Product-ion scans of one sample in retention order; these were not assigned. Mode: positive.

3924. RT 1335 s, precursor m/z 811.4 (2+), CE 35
308.1;3%, 665.8;9%, 666.5;20%, 680.1;64%, 681.0;12%, 722.3;9%, 723.1;17%, 727.6;6%, 736.6;100%, 737.6;21%, 780.1;4%, 788.1;11%, 788.9;5%, 793.5;7%, 994.5;4%, 1065.4;9%, 1066.4;8%, 1164.4;17%, 1165.4;17%, 1166.5;4%, 1221.5;6%, 1222.5;8%

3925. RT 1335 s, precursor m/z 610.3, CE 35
174.2;3%, 195.1;18%, 224.2;4%, 236.2;10%, 336.2;3%, 348.2;2%, 365.2;13%, 366.2;5%, 368.2;13%, 369.2;3%, 397.2;100%, 398.2;26%, 413.2;2%, 434.2;3%, 436.2;14%, 437.1;3%, 448.2;100%, 449.2;23%, 577.2;22%, 578.2;10%, 591.3;2%, 592.2;4%

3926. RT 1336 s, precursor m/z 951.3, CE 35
276.1;40%, 291.3;65%, 317.8;98%, 337.4;45%, 344.6;96%, 347.1;43%, 385.9;46%, 456.2;89%, 479.2;100%, 484.0;39%, 498.4;34%, 702.2;89%, 743.2;67%, 786.8;45%, 792.2;44%, 820.5;54%, 834.4;55%, 854.0;65%, 909.4;47%, 923.0;34%, 924.1;46%, 932.2;38%

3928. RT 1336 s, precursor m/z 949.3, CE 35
309.3;24%, 332.1;31%, 347.2;24%, 359.2;20%, 389.1;67%, 419.2;13%, 466.8;15%, 473.8;12%, 479.3;58%, 611.2;23%, 628.3;16%, 696.9;12%, 725.6;26%, 769.4;15%, 773.3;18%, 776.6;20%, 787.0;18%, 790.0;22%, 817.3;62%, 847.3;100%, 892.1;20%, 930.2;17%

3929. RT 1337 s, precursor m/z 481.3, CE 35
303.3;15%, 371.2;78%, 409.3;2%, 427.2;14%, 445.2;100%, 463.2;32%

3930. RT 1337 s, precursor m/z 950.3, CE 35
309.1;74%, 345.3;36%, 348.1;20%, 389.1;70%, 390.2;38%, 411.4;20%, 461.0;41%, 480.3;34%, 529.8;38%, 568.3;40%, 578.3;15%, 634.1;28%, 723.3;23%, 785.4;22%, 860.0;26%, 894.2;13%, 905.6;100%, 907.7;29%, 917.5;15%, 919.7;82%, 920.4;54%, 932.3;24%

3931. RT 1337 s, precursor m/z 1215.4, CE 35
607.1;8%, 1003.2;11%, 1033.2;100%

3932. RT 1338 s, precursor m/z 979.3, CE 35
309.3;24%, 317.3;24%, 332.2;9%, 339.0;34%, 340.4;14%, 345.1;9%, 347.1;100%, 389.1;65%, 413.1;12%, 427.3;10%, 443.2;11%, 479.1;65%, 508.5;8%, 557.1;18%, 641.0;15%, 655.5;14%, 695.2;14%, 699.3;8%, 799.0;7%, 816.2;18%, 817.0;11%, 896.4;8%

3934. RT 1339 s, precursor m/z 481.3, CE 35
303.2;16%, 371.2;78%, 409.3;1%, 427.2;16%, 445.1;100%, 462.6;3%, 463.3;28%

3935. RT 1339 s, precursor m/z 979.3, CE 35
321.0;11%, 327.6;21%, 332.2;20%, 339.0;83%, 347.1;77%, 385.2;12%, 389.2;92%, 478.8;100%, 490.3;12%, 509.2;25%, 641.0;20%, 668.0;11%, 817.2;33%, 846.9;20%, 908.7;32%, 919.5;17%, 928.2;60%, 928.9;22%, 946.8;44%, 951.7;12%, 958.3;26%, 960.2;18%

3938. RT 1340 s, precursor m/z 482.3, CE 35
303.2;15%, 371.2;63%, 372.3;2%, 409.4;1%, 426.5;1%, 427.2;13%, 445.1;100%, 446.1;3%, 463.1;24%, 464.2;1%

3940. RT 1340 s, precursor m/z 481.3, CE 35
303.2;16%, 371.2;77%, 409.3;2%, 426.7;2%, 427.3;15%, 445.1;100%, 463.2;32%

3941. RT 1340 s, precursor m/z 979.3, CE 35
289.0;7%, 317.3;6%, 331.1;7%, 332.2;13%, 339.0;38%, 344.0;5%, 347.2;72%, 389.1;100%, 443.1;11%, 479.1;87%, 486.2;5%, 491.6;12%, 622.4;4%, 636.4;8%, 640.9;6%, 657.9;8%, 766.2;6%, 776.1;6%, 801.8;5%, 846.1;5%, 911.1;10%, 960.0;5%

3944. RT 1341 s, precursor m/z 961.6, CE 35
373.2;31%, 451.0;26%, 526.1;23%, 580.0;41%, 583.5;29%, 596.1;66%, 610.1;19%, 635.3;35%, 654.1;22%, 695.4;41%, 713.3;35%, 781.0;40%, 830.3;18%, 831.3;38%, 842.1;22%, 854.4;18%, 881.1;38%, 900.9;61%, 913.3;100%, 930.1;93%, 943.4;22%, 944.3;20%

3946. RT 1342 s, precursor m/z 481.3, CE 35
303.2;14%, 371.3;75%, 409.3;1%, 427.2;17%, 445.1;100%, 463.2;29%

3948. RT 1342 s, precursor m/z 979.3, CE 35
332.1;19%, 339.1;42%, 344.1;14%, 347.1;100%, 389.0;78%, 479.1;63%, 620.2;15%, 640.5;8%, 641.1;30%, 655.6;10%, 675.5;13%, 817.0;15%, 825.5;10%, 876.8;17%, 906.1;42%, 910.5;10%, 918.2;21%, 936.9;15%, 954.1;9%, 957.5;22%, 960.3;11%, 961.4;23%

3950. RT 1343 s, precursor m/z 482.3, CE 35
303.3;13%, 371.2;72%, 372.2;3%, 427.2;15%, 445.1;100%, 446.1;4%, 453.6;1%, 463.2;29%, 464.3;3%

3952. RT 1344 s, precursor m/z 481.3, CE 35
303.2;13%, 371.3;72%, 427.1;16%, 445.1;100%, 463.2;28%

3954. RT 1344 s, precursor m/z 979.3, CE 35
299.3;9%, 320.9;11%, 332.2;16%, 339.1;18%, 347.0;19%, 359.0;18%, 388.6;7%, 389.4;7%, 479.1;42%, 578.1;13%, 586.2;8%, 635.9;11%, 731.3;8%, 832.4;7%, 863.3;7%, 899.6;11%, 928.5;24%, 949.5;24%, 953.8;100%, 956.2;17%, 960.4;16%, 961.4;44%

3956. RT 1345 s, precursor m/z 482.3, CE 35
300.0;2%, 303.2;20%, 304.2;5%, 320.1;2%, 370.0;2%, 371.2;63%, 372.3;46%, 422.4;2%, 424.4;2%, 427.3;11%, 428.2;8%, 429.4;3%, 434.0;2%, 438.7;5%, 445.1;100%, 446.1;58%, 454.5;3%, 463.2;24%, 464.2;32%, 465.2;2%, 467.2;3%, 473.0;2%

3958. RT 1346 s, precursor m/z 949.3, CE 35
309.1;49%, 332.2;14%, 347.0;24%, 359.3;20%, 389.2;90%, 397.7;13%, 444.3;21%, 479.0;100%, 522.8;12%, 641.0;12%, 645.1;17%, 675.9;13%, 700.4;26%, 715.2;11%, 790.9;32%, 856.1;79%, 876.3;31%, 877.1;25%, 897.5;16%, 900.2;34%, 921.4;58%, 926.2;21%

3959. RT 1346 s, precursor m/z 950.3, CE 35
348.3;27%, 389.1;46%, 390.2;32%, 479.3;32%, 480.2;24%, 696.2;21%, 755.4;24%, 761.4;36%, 774.8;42%, 805.7;20%, 838.9;19%, 862.1;27%, 862.9;28%, 873.4;24%, 892.4;31%, 915.9;43%, 922.1;100%, 925.6;27%, 929.1;36%, 930.2;38%, 930.8;59%, 932.8;28%

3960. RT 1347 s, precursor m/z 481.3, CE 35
301.2;1%, 303.3;15%, 318.3;2%, 319.3;4%, 349.0;1%, 371.3;77%, 396.3;1%, 409.5;2%, 426.6;5%, 427.3;10%, 445.1;100%, 462.3;5%, 463.3;25%

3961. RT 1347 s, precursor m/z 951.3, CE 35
625.4;36%, 627.5;46%, 776.2;40%, 799.5;65%, 802.1;41%, 821.1;59%, 841.2;44%, 861.5;50%, 864.6;45%, 873.9;35%, 888.1;58%, 889.5;39%, 895.9;48%, 899.1;48%, 904.9;46%, 911.8;62%, 915.1;29%, 916.6;33%, 922.6;92%, 930.5;78%, 932.6;55%, 934.0;100%

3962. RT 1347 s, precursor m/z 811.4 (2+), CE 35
308.2;6%, 665.8;20%, 666.5;21%, 679.8;59%, 680.4;49%, 681.0;19%, 722.7;36%, 727.6;11%, 736.3;98%, 737.0;100%, 788.1;25%, 789.0;8%, 793.1;12%, 794.0;8%, 994.4;8%, 1065.4;16%, 1066.4;10%, 1164.5;35%, 1165.5;25%, 1166.4;8%, 1221.5;20%, 1222.5;13%

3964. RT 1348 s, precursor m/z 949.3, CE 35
359.1;63%, 389.2;90%, 479.2;100%, 552.6;19%, 687.2;13%, 700.6;29%, 727.3;13%, 745.8;14%, 762.6;16%, 767.6;20%, 777.5;14%, 789.7;25%, 805.7;32%, 810.3;27%, 893.9;17%, 897.4;32%, 899.6;41%, 925.8;65%, 931.2;24%, 931.8;63%, 935.0;16%, 945.5;21%

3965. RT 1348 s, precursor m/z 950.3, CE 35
309.0;50%, 332.1;15%, 347.2;70%, 359.2;24%, 389.1;97%, 479.2;100%, 480.1;26%, 636.2;16%, 640.5;15%, 641.3;21%, 733.1;16%, 845.2;18%, 850.5;25%, 875.0;17%, 880.6;19%, 895.8;21%, 896.7;22%, 909.8;55%, 919.0;18%, 928.9;22%, 931.3;34%, 934.5;18%

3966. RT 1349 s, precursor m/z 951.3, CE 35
411.1;38%, 479.2;29%, 517.6;40%, 523.9;28%, 733.4;27%, 786.1;28%, 805.7;57%, 812.2;31%, 812.9;41%, 820.8;35%, 840.5;26%, 859.7;33%, 876.1;32%, 880.8;79%, 883.2;64%, 884.3;76%, 889.8;29%, 909.8;61%, 912.7;28%, 918.1;100%, 922.1;60%, 933.7;56%

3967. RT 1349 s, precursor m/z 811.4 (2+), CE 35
666.1;18%, 666.9;6%, 680.1;74%, 681.1;12%, 722.6;16%, 723.6;4%, 727.5;5%, 728.3;4%, 736.6;100%, 737.5;19%, 788.1;17%, 788.9;4%, 793.5;7%, 994.3;4%, 995.4;4%, 1065.4;10%, 1066.4;7%, 1164.4;16%, 1165.4;15%, 1166.4;5%, 1221.5;9%, 1222.5;10%

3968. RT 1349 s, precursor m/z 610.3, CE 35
174.1;3%, 192.2;2%, 195.1;18%, 224.1;3%, 236.1;9%, 336.2;2%, 348.3;2%, 365.2;12%, 366.3;6%, 368.2;10%, 369.2;3%, 397.2;94%, 398.3;30%, 434.2;3%, 436.1;12%, 437.2;4%, 448.2;100%, 449.2;25%, 577.2;23%, 578.3;10%, 591.3;2%, 592.3;3%

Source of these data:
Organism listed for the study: Spinacia oleracea
Mass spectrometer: LTQ-FT (Thermo Fisher Scientific)
Sample: tissue: leaf; cultivar: Kurohaminstarland; organism: Spinacia oleracea; treatment: UV cut film
